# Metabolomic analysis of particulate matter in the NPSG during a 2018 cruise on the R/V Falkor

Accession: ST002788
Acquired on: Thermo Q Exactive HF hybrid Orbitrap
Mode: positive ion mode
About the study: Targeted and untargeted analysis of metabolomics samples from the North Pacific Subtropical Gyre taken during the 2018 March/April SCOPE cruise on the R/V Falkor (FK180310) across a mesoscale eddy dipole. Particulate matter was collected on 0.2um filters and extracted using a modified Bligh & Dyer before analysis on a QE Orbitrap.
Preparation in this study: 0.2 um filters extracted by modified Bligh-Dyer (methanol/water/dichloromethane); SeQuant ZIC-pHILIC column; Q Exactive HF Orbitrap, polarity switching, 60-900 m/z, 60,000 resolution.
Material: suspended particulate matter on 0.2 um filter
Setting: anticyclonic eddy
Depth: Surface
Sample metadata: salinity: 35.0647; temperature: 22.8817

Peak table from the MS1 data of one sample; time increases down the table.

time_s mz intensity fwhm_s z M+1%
836 163.112 7.9e4 39 - -
836 241.155 5.5e4 238 - -
836 350.181 4.5e4 7 - -
836 202.108 4.3e4 5 - -
837 391.284 6.2e4 146 - -
837 117.103 4.8e4 25 - -
837 227.212 4.7e4 8 - -
838 196.097 5.5e4 55 - -
839 183.078 4.7e4 15 - -
839 187.144 5.8e4 112 - -
840 94.546 3.5e5 31 - -
840 151.148 6.0e4 154 - -
840 143.070 4.7e4 26 - -
842 184.030 3.0e5 129 - -
842 183.034 9.2e4 120 - -
842 374.217 5.4e4 70 - -
842 140.107 5.0e4 59 - -
843 224.037 6.1e4 41 - -
844 95.049 8.4e4 12 - -
845 142.939 3.5e5 4 - -
845 120.973 2.8e5 9 - -
845 241.943 5.4e4 28 - -
845 283.971 4.9e4 13 - -
845 344.916 4.5e4 11 - -
846 195.025 1.3e5 25 - -
846 246.134 5.6e4 110 - -
847 253.016 4.5e4 9 - -
848 95.050 6.8e4 8 - -
848 226.107 4.2e4 13 - -
849 142.939 2.2e5 5 - -
849 223.945 1.8e5 6 - -
849 282.970 1.8e5 60 - -
849 207.073 8.7e4 265 - -
849 184.057 6.1e4 60 - -
849 298.947 5.7e4 18 - -
849 154.005 5.6e4 15 - -
849 165.114 5.3e4 49 - -
849 167.143 4.5e4 25 - -
849 273.170 4.5e4 11 - -
849 297.049 4.5e4 9 - -
849 191.107 4.4e4 37 - -
849 158.165 4.4e4 6 - -
849 290.269 4.2e4 20 - -
849 284.967 6.0e4 9 - -
849 127.112 5.0e4 21 - -
850 112.084 5.8e4 154 - -
851 138.055 4.4e4 17 - -
851 273.133 4.3e4 4 - -
852 108.081 5.4e4 141 - -
853 189.160 5.9e4 26 - -
853 315.180 4.3e4 33 - -
854 420.259 6.6e4 167 - -
854 313.143 5.4e4 270 - -
854 165.128 5.0e4 67 - -
854 396.970 4.8e4 15 - -
855 269.035 1.5e5 260 - -
855 95.049 6.9e4 5 - -
855 183.138 5.8e4 102 - -
855 294.191 4.2e4 10 - -
856 276.181 9.2e4 195 - -
857 185.154 5.8e4 26 - -
857 173.117 4.5e4 11 - -
858 107.050 4.5e4 10 - -
860 128.954 3.2e5 4 - -
860 62.982 2.6e5 4 - -
860 120.973 2.1e5 4 - -
860 142.939 1.1e5 6 - -
861 352.197 4.5e4 26 - -
862 95.049 8.4e4 23 - -
862 112.062 5.1e4 36 - -
863 360.238 5.0e4 50 - -
864 185.154 5.1e4 186 - -
864 141.014 4.6e4 26 - -
865 131.118 1.2e5 281 - -
865 364.197 5.9e4 162 - -
867 275.149 5.1e4 15 - -
867 223.097 5.0e4 33 - -
868 322.186 1.3e5 199 - -
868 231.116 4.9e4 32 - -
868 266.006 4.3e4 13 - -
869 169.134 7.9e4 221 - -
869 258.134 7.5e4 79 - -
869 244.191 5.4e4 128 - -
869 390.212 5.1e4 41 - -
869 214.144 5.1e4 84 - -
869 332.170 5.1e4 26 - -
869 280.176 4.7e4 35 - -
869 121.966 4.2e4 8 - -
870 215.164 9.4e4 144 - -
870 290.196 7.2e4 229 - -
870 133.097 6.8e4 20 - -
870 172.097 5.3e4 308 - -
870 245.139 5.2e4 157 - -
870 229.107 4.9e4 7 - -
870 113.096 4.8e4 76 - -
870 119.069 4.5e4 27 - -
871 336.202 2.1e5 286 - -
871 392.228 1.0e5 260 - -
871 324.202 9.0e4 189 - -
871 232.154 8.7e4 356 - -
